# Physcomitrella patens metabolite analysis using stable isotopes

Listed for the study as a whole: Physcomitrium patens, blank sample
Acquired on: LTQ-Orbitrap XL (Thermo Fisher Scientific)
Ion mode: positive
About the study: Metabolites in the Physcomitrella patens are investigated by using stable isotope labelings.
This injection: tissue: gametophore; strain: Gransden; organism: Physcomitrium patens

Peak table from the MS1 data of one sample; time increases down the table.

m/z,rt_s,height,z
666.283,749,3.6e5,1
247.129,749,2.5e5,-
132.099,751,4.2e5,-
301.085,751,2.3e5,-
430.157,751,2.0e5,1
307.594,751,1.2e5,-
385.149,752,6.4e5,1
516.229,752,5.0e5,1
314.145,752,3.1e5,-
322.107,752,1.2e5,-
182.081,754,5.2e5,-
132.099,754,3.6e5,-
442.228,754,2.2e5,1
412.181,754,1.8e5,1
306.148,756,3.5e5,1
368.137,756,2.0e5,1
171.149,756,1.2e5,-
353.138,758,2.4e5,-
180.136,758,1.9e5,-
336.104,758,1.2e5,1
241.155,760,7.3e5,1
165.055,760,5.9e5,1
480.183,760,1.8e5,1
448.182,761,3.8e5,1
136.076,761,2.7e5,-
462.161,761,1.7e5,1
566.208,763,4.6e5,1
314.092,763,2.0e5,1
309.112,763,1.9e5,-
402.161,764,3.6e5,1
385.134,764,3.1e5,1
492.208,764,2.5e5,1
367.123,764,1.6e5,-
298.113,764,1.4e5,1
311.134,766,3.6e5,1
149.081,766,3.1e5,-
392.166,766,2.2e5,1
328.160,766,1.9e5,-
499.080,766,1.8e5,1
335.091,766,1.6e5,1
